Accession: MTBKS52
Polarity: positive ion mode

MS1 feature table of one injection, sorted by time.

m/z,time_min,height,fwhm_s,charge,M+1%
195.117,2.66,3.1e1,3,-,-
123.047,2.66,2.8e1,3,-,-
242.089,2.69,4.4e1,3,-,-
422.131,2.70,8.0e1,6,-,-
304.174,2.71,2.3e1,3,-,-
494.210,2.71,1.5e1,3,-,-
166.082,2.72,2.0e1,3,-,-
281.141,2.73,5.3e1,3,-,-
201.121,2.73,3.4e1,4,-,-
132.104,2.73,2.4e1,4,-,-
158.079,2.74,2.7e1,3,-,-
171.025,2.76,2.0e1,4,-,-
516.198,2.78,4.7e1,4,-,-
156.064,2.80,1.6e1,3,-,-
158.963,2.81,7.3e1,4,-,-
113.967,2.82,5.6e1,19,-,-
158.001,2.82,3.7e1,15,-,-
128.954,2.82,4.1e1,31,-,-
346.183,2.82,2.5e1,3,-,-
130.969,2.84,4.6e1,69,-,-
132.101,2.86,3.5e1,5,-,-
189.120,2.88,4.8e1,4,-,-
111.023,2.88,2.1e1,13,-,-
102.020,2.88,1.6e1,4,-,-
235.135,2.89,7.3e1,3,-,-
344.159,2.89,1.9e1,5,-,-
231.164,2.90,7.5e1,4,-,-
288.185,2.90,2.1e1,5,-,-
113.965,2.91,5.1e1,3,-,-
179.121,2.91,2.0e1,3,-,-
335.096,2.92,5.3e1,2,-,-
141.964,2.92,3.3e1,5,-,-
342.192,2.93,6.4e1,3,-,-
314.182,2.95,2.8e1,4,-,-
113.967,2.97,4.9e1,4,-,-
158.961,2.99,7.8e1,17,-,-
102.020,2.99,2.0e1,8,-,-
375.165,3.02,1.9e1,6,-,-
111.023,3.05,2.6e1,6,-,-
186.954,3.05,2.5e1,19,-,-
431.221,3.05,1.4e1,4,-,-
206.041,3.06,3.1e1,5,-,-
130.011,3.10,1.7e1,8,-,-
127.041,3.10,1.8e1,3,-,-
265.141,3.12,6.6e1,3,-,-
394.146,3.13,1.8e1,2,-,-
320.165,3.14,2.0e1,3,-,-
158.963,3.17,7.1e1,10,-,-
288.182,3.18,2.0e1,4,-,-
102.017,3.18,1.8e1,15,-,-
146.060,3.19,7.2e1,3,-,-
223.106,3.19,4.3e1,3,-,-
574.201,3.20,3.1e1,2,-,-
595.180,3.21,1.7e1,4,-,-
353.071,3.22,5.3e1,2,-,-
483.015,3.22,5.2e1,3,-,-
207.061,3.22,3.9e1,4,-,-
427.022,3.23,2.3e1,3,-,-
407.125,3.23,1.5e1,4,-,-
166.093,3.25,3.3e1,5,-,-
158.003,3.30,3.2e1,12,-,-
265.145,3.33,7.2e1,4,1,23
130.008,3.33,1.9e1,6,-,-
261.133,3.34,7.8e1,3,-,-
758.153,3.34,4.8e1,3,-,-
128.953,3.34,4.0e1,7,-,-
263.133,3.36,5.7e1,4,-,-
145.086,3.37,2.5e1,2,-,-
190.047,3.37,6.5e1,3,-,-
259.099,3.37,1.8e1,3,-,-
551.877,3.40,5.1e1,2,-,-
743.135,3.40,2.7e1,4,-,-
186.952,3.40,2.7e1,9,-,-
158.961,3.41,8.3e1,40,-,-
599.121,3.41,7.7e1,4,-,-
552.550,3.41,2.4e1,3,-,-
341.124,3.42,3.9e1,3,-,-
552.223,3.42,2.2e1,5,-,-
128.954,3.42,4.1e1,10,-,-
102.019,3.43,1.6e1,9,-,-
130.971,3.46,4.3e1,4,-,-
583.132,3.49,3.9e1,4,-,-
344.162,3.49,1.7e1,3,-,-
112.962,3.50,1.7e1,5,-,-
259.098,3.52,2.8e1,4,-,-
529.967,3.53,2.2e1,3,-,-
457.081,3.54,7.3e1,6,-,-
334.019,3.54,6.9e1,3,-,-
117.095,3.55,8.4e1,2,1,9
363.085,3.55,7.3e1,2,-,-
356.174,3.55,2.2e1,3,-,-
102.018,3.55,1.8e1,13,-,-
743.137,3.56,6.4e1,3,-,-
436.149,3.56,5.4e1,6,-,-
377.155,3.58,2.9e1,3,-,-
147.046,3.58,2.9e1,3,-,-
111.022,3.58,2.0e1,6,-,-
635.022,3.59,5.1e1,3,1,36
619.056,3.59,2.9e1,4,-,-
1183.150,3.59,2.7e1,4,-,-
